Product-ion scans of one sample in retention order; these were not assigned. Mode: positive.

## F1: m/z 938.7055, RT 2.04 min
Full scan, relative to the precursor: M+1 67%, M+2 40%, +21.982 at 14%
# M/Z	abundance
184.080	58
199.250	12
205.014	12
319.654	12
325.995	12
391.682	12
496.017	12
521.251	12
535.913	12
539.785	12
555.290	10
568.009	12
632.843	12
653.411	12
656.932	10
660.702	10
662.122	10
664.526	10
667.155	10
667.663	10
731.579	12
777.066	12
796.576	12
827.552	12
836.437	12
852.368	12
853.550	12
854.569	12
872.836	12
878.742	12
880.609	12
902.640	12
909.960	12
912.429	12
912.667	89
938.714	100

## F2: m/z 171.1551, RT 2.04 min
# M/Z	abundance
42.034	6
46.064	6
53.039	6
55.057	13
56.013	6
57.898	6
58.068	100
59.049	6
62.930	13
67.054	6
68.049	6
69.010	6
70.070	13
72.045	13
77.037	6
80.058	13
81.047	6
82.068	13
84.045	6
93.074	6
94.066	6
95.072	6
96.092	6
100.913	6
103.041	6
116.059	6
117.060	13
122.102	13
129.054	6
131.967	13
141.064	6
143.057	6
144.064	6
153.047	6
154.054	6
155.050	6

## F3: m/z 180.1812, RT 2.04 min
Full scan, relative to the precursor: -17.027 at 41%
# M/Z	abundance
41.039	16
45.036	53
55.059	8
56.965	24
57.073	24
65.038	16
67.046	8
69.051	8
70.043	8
72.045	16
74.028	8
77.038	16
79.056	16
80.030	8
81.074	16
81.962	8
82.069	8
83.084	16
87.994	8
89.060	8
91.047	8
94.062	8
95.039	8
96.092	8
97.992	39
103.957	16
105.034	8
107.055	100
109.100	8
110.098	16
117.039	8
118.046	8
119.060	8
123.062	8
135.067	8
137.067	8

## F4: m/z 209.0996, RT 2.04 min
# M/Z	abundance
45.031	33
54.988	33
55.960	67
57.071	33
68.026	33
70.072	67
71.953	33
74.034	33
84.047	67
92.075	33
93.050	33
94.039	33
98.979	33
101.118	33
107.053	33
109.068	33
111.060	33
118.873	33
119.034	33
121.068	33
123.073	33
124.043	33
124.951	33
134.066	29
135.036	29
136.058	29
137.053	33
138.937	29
139.056	29
143.093	29
146.820	29
150.039	33
165.080	33
181.099	67
193.149	100
194.156	100

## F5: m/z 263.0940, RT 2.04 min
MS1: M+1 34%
# M/Z	abundance
68.951	25
71.052	50
78.987	50
86.009	75
101.013	25
121.095	25
130.067	50
132.015	100
136.063	50
138.882	25
143.061	25
144.073	25
145.058	25
146.050	50
152.072	25
156.068	25
158.048	25
160.074	25
161.110	25
164.090	25
174.058	50
176.066	25
181.993	25
182.893	21
183.075	25
184.949	21
187.000	21
188.050	21
189.106	21
190.070	50
192.045	25
207.114	25
209.182	25
219.108	25
235.087	25
263.092	75

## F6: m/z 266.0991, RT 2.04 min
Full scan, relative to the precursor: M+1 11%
# M/Z	abundance
73.031	4
119.039	2
131.037	5
136.066	100
266.101	8

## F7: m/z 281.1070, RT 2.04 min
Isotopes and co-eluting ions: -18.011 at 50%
# M/Z	abundance
57.075	5
60.047	5
70.030	16
88.023	37
95.061	5
97.086	5
101.026	11
108.082	5
119.037	5
120.084	67
131.042	5
131.156	5
132.086	22
136.063	100
146.029	5
148.045	5
149.071	5
150.037	11
151.037	11
152.077	5
166.088	11
178.086	5
182.004	5
183.031	5
190.066	5
196.969	5
203.063	5
216.944	5
221.135	5
232.209	5
236.084	5
240.122	5
263.174	5
264.046	5
266.098	11
271.963	5

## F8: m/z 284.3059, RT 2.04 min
# M/Z	abundance
42.037	4
44.050	7
57.072	7
58.067	4
69.072	7
79.054	4
81.069	4
83.087	4
84.029	4
89.059	7
95.097	7
97.107	7
103.897	4
109.100	4
116.051	4
119.040	4
120.091	4
136.065	100
137.070	4
141.069	4
142.911	4
149.037	4
150.030	4
152.042	4
154.077	4
164.063	4
169.071	4
174.835	4
182.061	4
192.057	4
193.071	7
210.073	4
211.079	11
221.079	7
238.092	4
266.296	25

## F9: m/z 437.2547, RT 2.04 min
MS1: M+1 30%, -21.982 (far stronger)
# M/Z	abundance
69.071	6
74.023	6
76.920	6
103.063	6
116.075	6
136.070	13
170.107	6
211.077	6
217.027	6
243.913	5
246.786	5
248.958	5
249.122	5
253.136	5
254.127	5
254.957	5
256.206	5
260.214	5
263.095	5
266.300	13
266.803	5
269.145	5
284.072	6
286.805	5
291.124	6
292.865	5
293.055	5
293.185	5
293.910	5
294.088	5
294.734	5
297.096	5
340.196	6
393.221	19
419.241	13
437.254	100

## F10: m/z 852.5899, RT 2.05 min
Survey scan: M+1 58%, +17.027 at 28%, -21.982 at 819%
# M/Z	abundance
40.999	4
68.893	4
86.101	9
101.037	4
155.073	9
184.086	49
185.081	4
220.058	4
259.268	4
260.146	4
330.675	4
348.830	4
375.218	4
396.920	4
423.701	4
544.110	4
550.356	4
551.517	4
576.525	4
625.522	4
653.594	17
669.542	4
672.928	4
688.592	4
696.985	4
701.426	4
728.519	4
733.451	4
735.477	4
752.527	4
754.588	9
767.510	4
793.536	9
794.617	57
834.662	9
852.602	100

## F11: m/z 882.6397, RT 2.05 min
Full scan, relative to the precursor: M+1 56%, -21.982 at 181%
# M/Z	abundance
71.069	2
81.076	2
84.930	2
86.101	2
117.039	2
161.062	2
184.079	33
259.252	2
307.094	2
319.180	2
367.230	2
402.274	2
412.266	2
455.334	2
466.008	2
491.529	2
496.364	2
504.371	2
511.326	2
518.684	2
528.595	2
601.366	2
699.552	3
726.529	2
738.556	2
781.594	3
796.564	2
797.563	3
799.549	3
808.479	2
814.553	2
823.546	3
838.572	2
843.839	2
858.632	23
882.642	100

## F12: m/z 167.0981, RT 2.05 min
# M/Z	abundance
54.036	4
67.057	5
77.043	2
81.047	100
94.069	9
122.077	15
139.099	6
149.075	2
150.061	7

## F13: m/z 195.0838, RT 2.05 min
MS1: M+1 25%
# M/Z	abundance
45.031	8
54.039	8
60.054	7
65.014	7
66.935	7
67.060	7
70.065	8
71.912	7
74.913	7
76.085	17
81.047	100
82.030	8
93.054	8
94.066	17
95.080	8
105.069	8
107.047	17
108.047	8
110.076	8
111.014	8
121.082	8
122.069	25
123.084	8
125.077	34
127.060	8
135.068	7
136.065	7
139.101	17
147.057	17
149.066	8
150.063	17
163.042	17
164.975	8
167.100	17
172.982	8
188.959	8

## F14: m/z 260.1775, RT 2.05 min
# M/Z	abundance
67.055	50
71.089	100
71.954	50
73.012	50
83.055	100
96.026	50
98.980	50
101.047	50
102.037	50
113.040	50
114.021	50
116.021	50
131.053	50
135.081	100
136.927	50
139.113	50
142.161	50
144.182	50
156.045	50
163.082	50
167.845	43
168.071	50
168.180	50
169.075	43
170.925	50
173.141	43
177.954	43
179.151	43
180.104	43
183.086	43
188.820	43
192.960	43
195.086	50
195.198	50
207.144	50
214.171	50

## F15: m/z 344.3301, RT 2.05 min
# M/Z	abundance
60.901	13
69.056	13
81.069	13
82.046	13
88.022	13
89.063	26
98.988	26
101.076	13
146.060	13
156.080	13
170.142	13
197.127	13
223.022	13
224.186	11
224.765	11
225.170	11
231.122	11
232.114	11
233.038	11
252.081	11
256.908	11
258.985	11
260.105	11
260.995	11
261.260	11
262.174	11
265.120	11
278.298	13
283.906	13
284.302	100
290.292	13
302.098	13
308.307	39
326.317	13
327.107	13
328.690	13

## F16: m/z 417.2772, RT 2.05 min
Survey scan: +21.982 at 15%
# M/Z	abundance
70.070	50
71.069	50
86.098	50
87.102	25
134.080	25
135.081	25
136.098	25
141.109	50
142.111	50
143.098	25
144.062	25
149.032	25
168.068	25
169.098	100
170.107	75
171.120	25
216.115	25
217.083	25
230.140	25
247.134	25
248.178	50
249.187	50
251.143	25
252.066	25
256.206	50
284.204	25
284.313	25
288.039	25
296.801	21
297.806	21
320.220	50
344.181	25
355.754	25
388.069	25
399.261	50
400.177	25

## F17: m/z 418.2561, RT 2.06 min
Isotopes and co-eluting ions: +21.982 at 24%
# M/Z	abundance
45.034	19
61.010	9
74.063	9
86.097	100
87.107	9
98.063	9
101.061	9
110.070	9
124.883	9
129.029	9
130.117	9
137.966	9
141.111	9
145.097	9
158.067	19
169.104	19
170.107	19
171.098	9
174.063	19
226.183	9
236.090	9
248.178	9
252.110	9
259.191	8
263.113	8
264.811	8
264.951	8
266.796	8
286.082	9
292.262	9
329.151	9
344.687	9
345.141	9
350.414	9
358.324	9
377.278	9

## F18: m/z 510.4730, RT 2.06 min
# M/Z	abundance
81.070	30
85.031	15
98.049	15
117.072	15
118.046	15
140.053	15
141.015	15
175.058	15
257.194	15
257.314	15
267.177	15
283.059	15
283.177	15
293.257	15
311.188	15
316.119	15
328.896	13
330.330	13
337.131	13
337.270	13
338.293	15
339.299	60
341.272	13
342.171	13
348.336	15
349.379	15
395.339	15
411.370	30
413.128	15
418.427	15
430.215	15
475.316	15
476.196	15
492.542	15
504.750	15
510.474	100

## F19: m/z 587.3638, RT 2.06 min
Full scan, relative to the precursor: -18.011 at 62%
# M/Z	abundance
83.107	25
85.889	25
106.895	25
136.065	50
162.175	25
214.935	25
240.228	25
311.225	25
316.209	50
321.053	25
338.273	25
341.166	25
343.147	25
369.779	21
373.073	21
373.238	25
387.363	25
402.438	25
411.373	25
422.692	25
433.696	21
434.305	21
436.704	21
437.509	21
437.668	21
439.284	21
440.106	21
440.221	25
470.927	25
510.471	100
521.244	25
521.651	25
560.907	25
569.178	25
569.346	25
587.360	100

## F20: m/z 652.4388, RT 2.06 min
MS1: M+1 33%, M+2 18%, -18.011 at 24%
# M/Z	abundance
52.071	20
57.904	20
87.044	20
89.064	60
133.088	100
145.042	20
159.085	20
167.838	20
177.128	40
184.077	80
185.092	20
186.084	40
197.061	20
204.117	20
221.148	40
265.189	20
274.115	20
358.979	20
368.057	20
371.251	40
403.467	17
406.225	17
408.349	17
432.278	20
441.283	20
452.298	20
471.076	17
479.170	20
498.135	20
505.009	20
527.858	20
534.193	20
587.394	20
635.412	80
640.051	20
652.441	60

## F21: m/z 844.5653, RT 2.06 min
# M/Z	abundance
40.020	11
86.100	11
89.061	11
111.153	5
151.027	11
162.960	5
177.115	5
184.077	21
186.046	5
242.740	5
286.105	5
303.149	5
322.232	5
354.001	5
355.950	5
366.296	5
443.991	5
449.046	5
449.153	5
467.839	5
499.236	5
530.027	5
582.353	5
635.409	11
649.565	5
652.466	11
661.453	5
701.579	11
702.573	11
703.590	21
743.502	5
770.506	5
784.496	5
785.520	16
786.674	11
844.561	100

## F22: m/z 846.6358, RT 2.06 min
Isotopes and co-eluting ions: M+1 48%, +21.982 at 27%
# M/Z	abundance
86.097	15
98.037	8
102.921	8
147.033	8
184.077	100
227.971	8
243.198	8
260.062	8
264.217	8
280.337	8
341.888	8
353.716	8
415.884	8
427.961	8
445.512	8
479.459	8
536.303	8
572.005	8
575.523	8
585.893	8
593.770	8
596.194	8
610.162	8
648.580	8
650.414	15
663.526	15
703.579	15
705.605	8
710.447	8
722.383	8
726.506	15
743.556	8
780.639	8
785.492	8
787.490	46
844.614	31

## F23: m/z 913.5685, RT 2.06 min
# M/Z	abundance
184.080	40
236.752	13
289.039	13
354.935	13
391.687	13
395.817	13
412.423	13
431.057	13
435.806	13
441.003	13
477.958	13
514.059	13
537.417	13
553.248	27
558.809	13
588.583	13
590.200	13
608.018	13
620.344	13
621.360	13
643.715	13
657.530	13
663.461	13
692.418	13
725.533	13
732.583	13
742.457	13
752.519	13
753.541	13
787.506	27
828.578	40
831.441	13
846.596	100
851.523	13
854.552	13
895.518	27

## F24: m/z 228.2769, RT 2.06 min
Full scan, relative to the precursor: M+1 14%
# M/Z	abundance
43.057	100
55.054	50
60.072	50
70.066	100
84.047	50
92.045	50
95.086	100
95.972	50
123.032	50
128.041	43
133.094	50
135.117	43
137.006	43
138.100	43
140.934	43
143.071	50
144.078	100
147.074	43
149.004	43
149.925	43
150.892	43
154.061	43
154.957	43
156.014	43
160.065	43
161.030	43
161.993	43
169.968	50
171.117	50
175.879	43
177.130	43
178.962	43
179.955	43
181.099	43
183.075	50
213.021	50

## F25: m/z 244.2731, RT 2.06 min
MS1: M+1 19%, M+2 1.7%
# M/Z	abundance
41.039	19
43.054	20
44.050	9
55.056	60
57.072	42
62.064	13
67.054	21
69.071	100
71.086	22
72.083	7
79.056	26
81.071	75
83.088	86
86.062	10
93.073	36
95.087	69
96.083	6
97.103	58
99.083	6
100.079	9
107.085	46
109.105	22
110.101	11
111.082	19
114.094	22
121.102	36
124.116	10
125.100	8
130.070	36
131.088	9
156.177	10
163.156	34
180.181	44
181.165	11
208.173	8
244.275	13

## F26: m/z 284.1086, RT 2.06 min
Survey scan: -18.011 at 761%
# M/Z	abundance
55.058	5
57.073	5
67.051	5
69.070	14
70.066	5
71.085	5
72.045	9
73.029	9
79.062	5
81.074	9
83.088	14
95.089	9
97.110	9
99.043	5
100.081	9
107.085	24
109.100	5
111.120	5
114.096	5
115.058	5
119.065	9
121.107	9
124.113	9
130.076	5
135.124	5
136.066	100
138.130	9
145.056	5
148.057	5
152.063	9
156.182	5
163.150	9
180.181	19
238.096	9
244.266	14
266.305	24

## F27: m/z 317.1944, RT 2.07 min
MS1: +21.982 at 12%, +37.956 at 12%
# M/Z	abundance
44.051	24
55.054	12
57.034	12
66.060	12
72.085	24
74.063	12
82.080	12
83.091	12
86.100	100
87.061	24
91.054	24
104.072	89
115.088	48
119.092	48
129.107	12
136.065	12
140.116	12
143.082	82
147.087	69
150.089	12
156.063	12
158.129	12
160.171	12
161.091	12
166.089	12
175.111	24
180.172	12
184.890	12
200.141	12
208.179	12
211.083	12
226.192	12
248.063	12
254.100	12
266.289	24
293.760	24

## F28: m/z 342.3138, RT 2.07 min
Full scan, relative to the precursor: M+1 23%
# M/Z	abundance
43.053	7
44.056	7
51.950	6
52.920	6
62.065	7
71.072	7
74.061	14
81.071	14
83.088	7
84.088	14
86.096	14
90.990	7
99.061	14
109.062	7
133.033	7
141.122	7
143.086	7
144.007	14
147.079	7
149.094	7
151.065	7
175.081	7
177.095	7
187.862	7
203.034	7
222.062	7
235.059	7
242.873	7
247.904	6
264.272	7
268.110	7
280.121	7
282.289	100
284.311	7
307.266	7
327.206	7

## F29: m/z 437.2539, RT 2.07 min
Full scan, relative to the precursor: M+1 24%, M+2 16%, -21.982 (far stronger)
# M/Z	abundance
116.075	4
251.152	4
262.302	4
266.011	4
276.176	4
282.291	16
282.711	4
284.724	4
286.967	3
289.123	3
289.242	3
289.907	3
291.177	3
293.187	4
312.387	4
314.165	3
314.816	3
316.721	3
317.770	3
321.138	3
321.698	3
326.718	3
328.025	3
329.121	3
330.054	3
334.368	3
336.043	3
337.214	3
342.369	4
375.354	4
386.161	8
393.224	8
419.246	4
425.482	4
429.731	4
437.251	100

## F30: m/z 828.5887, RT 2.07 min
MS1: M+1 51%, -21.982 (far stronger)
# M/Z	abundance
71.076	1
86.095	1
105.140	1
109.907	1
134.118	1
159.962	1
184.080	9
185.087	1
187.155	1
191.106	1
237.730	1
376.948	1
407.208	1
437.254	2
502.306	1
542.302	1
546.295	1
555.081	1
605.782	1
640.766	1
644.881	1
645.499	2
687.567	1
692.425	1
715.870	1
727.525	1
729.088	1
743.498	1
765.890	1
768.471	1
769.512	13
770.576	1
785.563	1
788.804	1
802.564	1
828.591	100

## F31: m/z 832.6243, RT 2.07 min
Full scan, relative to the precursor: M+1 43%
# M/Z	abundance
184.080	34
830.598	5
832.617	100

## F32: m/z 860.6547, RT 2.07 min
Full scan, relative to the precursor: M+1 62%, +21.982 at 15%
# M/Z	abundance
184.080	35
832.621	100
860.655	71

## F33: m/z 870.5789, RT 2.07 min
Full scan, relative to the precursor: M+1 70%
# M/Z	abundance
67.055	2
125.006	2
184.075	12
185.077	2
262.061	2
263.186	2
264.757	2
300.249	2
443.352	2
444.723	2
576.218	2
668.556	2
669.382	2
672.585	2
674.478	2
676.842	2
677.145	2
686.219	2
687.556	2
693.520	2
713.076	2
729.611	9
752.516	2
780.592	2
785.484	2
811.527	9
824.514	2
826.581	5
830.639	2
843.908	2
852.597	5
857.953	2
859.542	2
860.515	5
860.651	100
867.877	2

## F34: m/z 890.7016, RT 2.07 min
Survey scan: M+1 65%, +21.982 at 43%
# M/Z	abundance
184.077	29
185.079	3
380.871	3
461.194	3
464.965	3
492.951	3
570.185	3
662.368	3
685.049	3
690.880	3
692.636	3
696.495	3
697.672	3
697.920	3
698.102	3
699.797	3
712.261	3
729.615	3
749.223	3
785.575	3
793.639	3
802.532	3
804.552	3
805.577	3
811.551	6
830.606	3
831.542	3
832.617	3
833.631	3
835.596	3
852.565	6
862.454	3
870.570	12
872.570	3
872.687	3
890.705	100

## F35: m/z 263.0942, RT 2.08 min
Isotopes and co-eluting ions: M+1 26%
# M/Z	abundance
44.050	10
57.071	19
61.080	10
69.076	10
86.009	57
99.025	10
100.023	19
113.061	10
115.061	10
117.066	10
118.064	10
120.062	10
123.084	10
130.069	29
132.083	100
136.065	19
143.081	10
144.090	10
146.036	10
152.058	10
158.087	19
159.097	19
162.043	10
173.078	10
174.041	61
175.068	10
176.062	10
178.082	10
183.104	10
190.070	29
199.951	8
212.252	19
217.110	19
219.096	10
230.251	29
263.092	29

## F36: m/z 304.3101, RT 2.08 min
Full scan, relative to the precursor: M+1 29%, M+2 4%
# M/Z	abundance
43.021	7
57.071	7
58.071	15
60.044	7
68.030	7
69.071	15
74.061	15
91.055	100
111.119	22
113.055	7
122.090	7
123.073	7
132.017	15
142.864	7
151.029	7
156.074	7
169.100	15
185.066	7
194.018	6
194.998	7
202.077	7
202.200	6
206.217	7
212.238	37
214.054	6
215.019	6
222.844	6
223.092	6
243.097	7
256.274	22
267.791	7
269.108	7
286.115	7
288.853	7
296.871	7
304.312	37

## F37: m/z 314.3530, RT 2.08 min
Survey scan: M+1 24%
# M/Z	abundance
41.954	7
71.053	7
81.036	7
86.049	7
90.092	15
91.055	22
93.071	7
95.046	7
102.899	7
103.025	7
104.063	7
116.019	7
120.085	37
121.087	15
122.071	7
131.174	7
136.070	22
137.067	7
142.039	7
149.028	7
150.029	7
158.069	7
166.093	7
212.246	7
232.822	7
234.130	7
242.114	7
252.131	7
254.264	15
256.260	7
269.258	7
271.080	7
278.287	15
279.265	7
304.300	15
314.357	100

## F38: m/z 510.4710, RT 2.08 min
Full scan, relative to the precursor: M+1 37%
# M/Z	abundance
57.070	7
67.039	7
83.060	7
85.031	15
120.085	7
121.104	7
130.979	7
133.874	7
158.092	7
173.982	7
203.021	7
251.061	7
255.258	7
255.770	7
267.246	15
314.367	7
327.873	6
338.291	15
339.305	22
343.671	7
365.044	6
365.159	6
365.734	6
367.661	6
367.780	6
373.709	6
377.721	6
377.831	6
378.847	6
380.137	6
381.305	6
384.308	6
385.209	6
459.253	7
475.317	7
510.475	100

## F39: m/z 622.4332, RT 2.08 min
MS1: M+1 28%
# M/Z	abundance
77.053	20
98.979	20
133.091	20
184.082	100
195.096	20
248.743	20
265.313	20
294.720	20
320.864	20
325.954	20
339.284	20
340.295	20
367.896	20
400.026	17
401.756	17
432.775	17
445.993	17
447.154	17
450.194	17
450.384	17
454.528	17
455.181	17
456.249	17
457.120	17
461.989	17
464.466	17
468.333	17
469.492	17
472.212	17
472.447	17
473.031	17
474.319	17
475.305	20
510.465	60
600.877	20
622.433	100

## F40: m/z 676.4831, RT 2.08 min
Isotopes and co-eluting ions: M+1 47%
# M/Z	abundance
184.081	100
535.494	4
625.332	3
676.488	50

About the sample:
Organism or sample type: Homo sapiens
Instrument: ABI Sciex 6600 TripleTOF
Material: breast cancer cells
Genotype: YEATS4 knockdown
Strain: MCF-7
Sample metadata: chromatography: Reversed phase; ACQUITY UPLC BEH Amide (100 x 2.1mm,1.7um); sample source: MCF-7 cell
Dataset: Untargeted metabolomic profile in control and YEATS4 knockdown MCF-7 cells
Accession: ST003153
